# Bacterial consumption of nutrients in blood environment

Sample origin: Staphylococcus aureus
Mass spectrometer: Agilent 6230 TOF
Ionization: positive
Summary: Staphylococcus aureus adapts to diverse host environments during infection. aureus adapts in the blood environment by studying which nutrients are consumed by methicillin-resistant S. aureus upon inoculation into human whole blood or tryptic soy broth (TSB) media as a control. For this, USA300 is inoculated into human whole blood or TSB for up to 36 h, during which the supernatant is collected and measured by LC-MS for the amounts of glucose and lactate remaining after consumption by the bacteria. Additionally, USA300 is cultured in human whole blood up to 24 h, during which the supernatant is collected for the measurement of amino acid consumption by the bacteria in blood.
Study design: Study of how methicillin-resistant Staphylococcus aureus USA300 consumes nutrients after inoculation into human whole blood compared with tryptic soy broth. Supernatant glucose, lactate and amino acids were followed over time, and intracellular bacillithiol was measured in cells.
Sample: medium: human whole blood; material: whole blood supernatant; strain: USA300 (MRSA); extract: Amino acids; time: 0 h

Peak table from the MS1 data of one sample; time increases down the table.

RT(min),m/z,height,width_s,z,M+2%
16.59,127.032,4.2e4,60,-,-
16.59,231.108,3.5e4,14,-,-
16.59,149.117,2.7e4,5,-,-
16.59,84.995,1.7e4,6,-,-
16.60,171.076,1.2e4,40,-,-
16.62,199.012,3.2e4,359,-,-
16.64,219.056,9.0e3,74,-,-
16.64,199.127,8.4e3,36,-,-
16.65,153.073,1.0e4,201,-,-
16.67,170.077,1.3e4,14,-,-
16.69,221.111,2.5e4,11,-,-
16.69,233.074,1.6e4,5,-,-
16.70,352.958,8.4e3,46,-,-
16.72,215.108,1.8e4,24,-,-
16.72,285.102,1.1e4,18,-,-
16.74,307.121,1.1e4,16,-,-
16.74,252.126,8.5e3,19,-,-
16.75,273.075,9.3e3,10,-,-
16.79,175.032,9.2e3,29,-,-
16.80,200.006,1.8e4,11,-,-
16.80,112.552,1.4e4,58,-,-
16.82,228.096,2.7e4,38,-,-
16.84,172.086,8.6e3,29,-,-
16.85,216.081,8.1e3,11,-,-
16.87,399.250,8.2e3,7,-,-
16.89,251.108,1.1e4,10,-,-
16.89,113.049,8.4e3,15,-,-
16.94,248.086,1.3e4,15,-,-
16.94,154.071,8.1e3,18,-,-
16.95,252.990,9.0e3,34,-,-
16.95,216.077,8.1e3,10,-,-
16.97,313.998,1.2e4,81,-,-
16.99,171.079,1.3e4,7,-,-
16.99,191.060,8.3e3,10,-,-
17.00,241.091,3.4e4,12,-,-
17.00,170.076,1.5e4,32,-,-
17.00,232.101,1.1e4,7,-,-
17.02,127.043,3.8e4,17,-,-
17.02,104.060,9.5e3,40,-,-
17.04,127.068,3.4e4,60,-,-
17.04,215.109,1.9e4,11,-,-
17.04,315.029,1.0e4,61,-,-
17.04,294.012,8.3e3,6,-,-
17.04,204.031,7.7e3,16,-,-
17.05,182.105,2.5e4,17,-,-
17.05,248.082,1.2e4,6,-,-
17.05,175.028,8.8e3,20,-,-
17.05,252.991,8.6e3,31,-,-
17.05,413.227,8.4e3,24,-,-
17.09,182.101,2.3e4,13,-,-
17.09,188.059,1.5e4,28,-,-
17.09,362.976,8.0e3,34,-,-
17.10,205.053,1.4e4,6,-,-
17.10,279.091,1.2e4,54,-,-
17.10,273.078,9.4e3,17,-,-
17.14,229.053,1.8e4,237,-,-
17.14,295.139,1.2e4,23,-,-
17.14,337.054,1.1e4,82,-,-
17.14,142.073,1.0e4,12,-,-
17.15,159.008,2.0e4,29,-,-
17.15,251.110,1.3e4,11,-,-
17.15,285.107,1.2e4,61,-,-
17.17,219.058,9.0e3,34,-,-
17.19,179.542,9.0e3,35,-,-
17.20,291.097,1.1e4,44,-,-
17.22,216.083,8.1e3,16,-,-
17.24,200.048,1.3e4,15,-,-
17.24,280.165,7.7e3,8,-,-
17.25,182.991,2.0e4,410,-,-
17.25,200.006,2.0e4,42,-,-
17.25,252.126,1.1e4,25,-,-
17.25,113.045,8.4e3,24,-,-
17.25,315.024,8.2e3,12,-,-
17.27,287.091,1.6e4,90,-,-
17.29,205.055,1.2e4,9,-,-
17.29,203.102,9.0e3,8,-,-
17.29,321.028,8.3e3,47,-,-
17.30,203.062,2.0e4,68,-,-
17.30,248.084,1.3e4,9,-,-
17.30,311.156,9.3e3,7,-,-
17.32,293.112,1.7e4,10,-,-
17.32,273.076,9.8e3,27,-,-
17.34,305.109,1.2e4,11,-,-
17.34,277.105,8.0e3,5,-,-
17.35,199.081,1.0e4,55,-,-
17.35,224.104,8.1e3,19,-,-
17.37,249.096,1.3e4,25,-,-
17.39,294.014,8.5e3,43,-,-
17.40,210.101,2.2e4,10,-,-
17.40,213.107,1.9e4,8,-,-
17.40,233.074,1.6e4,38,-,-
17.40,254.106,8.3e3,23,-,-
17.42,272.097,1.0e4,101,-,-
17.44,241.091,3.4e4,32,-,-
17.44,322.189,1.8e4,16,-,-
17.44,171.083,1.4e4,10,-,-
17.45,84.995,1.5e4,17,-,-
17.45,234.109,8.8e3,11,-,-
17.45,281.130,8.3e3,10,-,-
17.47,293.172,1.3e4,163,-,-
